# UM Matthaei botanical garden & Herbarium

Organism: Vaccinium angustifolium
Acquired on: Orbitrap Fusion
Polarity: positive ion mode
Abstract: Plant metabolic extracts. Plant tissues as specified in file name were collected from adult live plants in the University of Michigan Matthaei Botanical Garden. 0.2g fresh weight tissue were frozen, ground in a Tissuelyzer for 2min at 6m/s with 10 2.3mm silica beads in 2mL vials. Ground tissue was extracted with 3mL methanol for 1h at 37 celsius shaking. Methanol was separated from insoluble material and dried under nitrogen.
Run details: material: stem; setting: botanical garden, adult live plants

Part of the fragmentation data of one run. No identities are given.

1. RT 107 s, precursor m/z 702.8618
strong (>30%): 226.9512
medium (5-30%): 90.9770 158.9640 294.9386 362.9258 430.9133

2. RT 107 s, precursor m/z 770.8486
strong (>30%): 226.9512
medium (5-30%): 90.9771 158.9640 294.9385 362.9260 430.9135

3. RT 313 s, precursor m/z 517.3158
strong (>30%): 499.3059 517.3227
medium (5-30%): 147.1175 163.0396 189.1279 247.1690 337.2145 355.2260 369.2415 397.2389 415.2472 435.2891 451.2854 453.2992 463.2830 469.2910 471.3109 481.2935

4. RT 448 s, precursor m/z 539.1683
strong (>30%): 219.0289 237.0392
medium (5-30%): 157.9561 255.0501 267.1144 447.1962
weak (<5%): 82.9360

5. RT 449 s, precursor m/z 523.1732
strong (>30%): 221.0444 239.0549
medium (5-30%): 175.0391 177.0546 203.0338 213.1274 523.1725
weak (<5%): 149.0599 193.0498 231.1377 239.1183 267.1146

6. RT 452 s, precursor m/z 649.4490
strong (>30%): 177.0881 193.1195 207.0988 223.1301 253.1407
medium (5-30%): 269.1723 299.1831
weak (<5%): 56.0636 91.0397 131.1068 251.1240 283.1510 369.2227 502.3125

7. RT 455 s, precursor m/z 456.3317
strong (>30%): 257.1897 275.2005 335.2216
medium (5-30%): 194.1026 203.1792 229.1949 239.1793 283.2042 301.2165 315.2314 319.2275 333.2426 393.2634 406.2957 438.3219 456.3316
weak (<5%): 121.1019 409.8588

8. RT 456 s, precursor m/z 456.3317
strong (>30%): 257.1897 275.2004 335.2213
medium (5-30%): 95.0859 203.1789 229.1947 239.1793 283.2056 301.2157 315.2315 333.2415 393.2620 406.2959 438.3188 456.3325
weak (<5%): 121.1013 175.1488 319.2274

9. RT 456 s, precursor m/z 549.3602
strong (>30%): 163.0724 177.0882 207.0988 223.1300 253.1406
medium (5-30%): 179.1037 193.1197 209.1142 239.1250 269.1353 283.1513 315.1771
weak (<5%): 59.0499 131.1066 251.1249 255.1557 297.1667 369.2242

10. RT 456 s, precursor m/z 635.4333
strong (>30%): 177.0883 179.1038 207.0989 223.1301 253.1407
medium (5-30%): 131.1067 163.0726 193.1195 209.1144 239.1252 369.2237
weak (<5%): 251.1252 255.1562 269.1355 269.1714 285.1658 325.1975 575.2258

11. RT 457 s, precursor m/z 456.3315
strong (>30%): 257.1898 275.2004 335.2210 456.3325
medium (5-30%): 203.1798 229.1957 239.1792 283.2055 301.2162 315.2338 333.2417 393.2654 406.2941 438.3202
weak (<5%): 95.0855 177.0877 247.2054 265.1959

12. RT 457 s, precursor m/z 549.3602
strong (>30%): 163.0725 177.0882 207.0988 223.1301 253.1406
medium (5-30%): 179.1038 193.1196 209.1148 239.1249 269.1353 283.1515 315.1771
weak (<5%): 59.0499 131.1066 239.1016 251.1249 325.1994 369.2247

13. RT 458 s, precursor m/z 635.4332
strong (>30%): 177.0882 179.1038 193.1194 207.0988 223.1300 253.1405
medium (5-30%): 131.1067 163.0726 209.1142 239.1251 255.1560
weak (<5%): 59.0500 251.1251 267.1561 293.1732 325.1985 355.2081 369.2241

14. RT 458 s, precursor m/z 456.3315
strong (>30%): 257.1894 275.2006 333.2423 335.2216 456.3334
medium (5-30%): 177.0894 178.0924 203.1801 229.1952 239.1794 283.2054 301.2148 315.2313 338.7422 393.2632 406.2959 438.3209
weak (<5%): 119.0855

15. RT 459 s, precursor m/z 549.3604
strong (>30%): 163.0727 177.0882 207.0988 223.1302 253.1405
medium (5-30%): 131.1065 179.1040 193.1195 209.1147 239.1249 269.1357 283.1507 315.1765 369.2245
weak (<5%): 59.0499 251.1247 285.1679 325.1967

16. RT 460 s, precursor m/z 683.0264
strong (>30%): 664.6227
medium (5-30%): 262.2529 263.2359 280.2632 298.2743 591.9255 646.6111 664.7361 665.6240
weak (<5%): 95.0860 248.8313 274.8927 316.2848 384.3847 385.8041 590.9264 628.6008

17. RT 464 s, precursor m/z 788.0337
strong (>30%): 184.0733 678.9237
medium (5-30%): 185.0769 632.8851 650.8950 664.9067
weak (<5%): 224.8423 511.5067 604.8447 680.9236 696.9391 746.2541 761.4279

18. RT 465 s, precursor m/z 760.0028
strong (>30%): 678.9235
medium (5-30%): 184.0732 632.8820 650.8923 664.9082
weak (<5%): 602.8715 604.8492 620.8840 696.9333

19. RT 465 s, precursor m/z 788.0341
strong (>30%): 184.0733 678.9238
medium (5-30%): 62.9991 83.9486 185.0762 361.7103 747.5862

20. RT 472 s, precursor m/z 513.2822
strong (>30%): 513.2822
medium (5-30%): 177.0885 237.1124 397.2708 495.3447
weak (<5%): 76.9553 93.0237 107.0874 203.9811 209.1184 234.0410 337.2336 481.3268

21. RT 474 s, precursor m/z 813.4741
strong (>30%): 417.2245
medium (5-30%): 184.0734 419.2390 435.2359 813.4753
weak (<5%): 341.2092 396.9496 401.2287

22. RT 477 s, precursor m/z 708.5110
strong (>30%): 495.2662 551.3297 607.3903 663.4514
medium (5-30%): 439.2044 670.6698
weak (<5%): 77.0746 119.9094 247.1446 557.0574

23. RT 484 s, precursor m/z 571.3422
strong (>30%): 509.3058
medium (5-30%): 60.0452 423.2324 553.5020
weak (<5%): 262.2529 263.2564 280.2633 281.2667 535.4905 571.3478

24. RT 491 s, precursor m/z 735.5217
strong (>30%): 177.0883 193.1196 223.1301
medium (5-30%): 131.1066 184.0735 207.0988 239.1612 253.1404 269.1713
weak (<5%): 59.0499 209.1512 267.1566 293.1711 309.2043 339.2139

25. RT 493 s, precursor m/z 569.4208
strong (>30%): 569.4127
medium (5-30%): 67.0549 79.0548 81.0704 91.0547 93.0704 95.0860 107.0859 109.1016 117.0698 119.0856 121.1013 131.0858 133.1014 135.1169 147.1170 199.1480 217.1579

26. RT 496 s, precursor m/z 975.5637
strong (>30%): 975.5635
medium (5-30%): 681.3447 697.3402
weak (<5%): 317.2093 335.2545 343.2583 347.0926 396.3210 405.1363 519.2922 535.2853 813.5103

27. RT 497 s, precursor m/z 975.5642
strong (>30%): 975.5638
medium (5-30%): 681.3442 697.3397
weak (<5%): 97.0288 347.0919 405.1377 519.2878 535.2889 747.5609 813.5074

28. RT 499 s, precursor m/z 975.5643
strong (>30%): 975.5640
medium (5-30%): 681.3450 697.3400
weak (<5%): 347.0950 405.1373 519.2947 535.2864 813.5096

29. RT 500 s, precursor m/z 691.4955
strong (>30%): 177.0882 193.1196 223.1300
medium (5-30%): 207.0988 253.1405 265.1767 269.1719 295.1871
weak (<5%): 59.0499 131.1067 239.1618 311.2188 325.1976 341.2289 481.2559

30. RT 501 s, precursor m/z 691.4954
strong (>30%): 177.0882 193.1195 223.1299
medium (5-30%): 207.0988 253.1404 269.1715 295.1873
weak (<5%): 59.0499 131.1068 239.1610 265.1770 267.1560 311.2178 339.2141 341.2281 411.2703

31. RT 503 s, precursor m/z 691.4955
strong (>30%): 177.0882 193.1195 207.0987 223.1300
medium (5-30%): 253.1404 265.1771 269.1716 295.1875
weak (<5%): 59.0498 131.1068 209.1513 239.1614 267.1566 311.2188 339.2133 341.2303 369.2230 411.2714

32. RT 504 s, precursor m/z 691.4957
strong (>30%): 177.0882 193.1196 207.0988 223.1300
medium (5-30%): 253.1409 265.1770 269.1725 295.1878
weak (<5%): 59.0499 131.1068 209.1508 239.1602 311.2185 325.1999 341.2282 411.2704

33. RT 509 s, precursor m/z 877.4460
strong (>30%): 599.2184 877.4440
medium (5-30%): 68.8851 99.0623 282.9797 300.9909 335.2564 617.2231 747.4765 767.8146
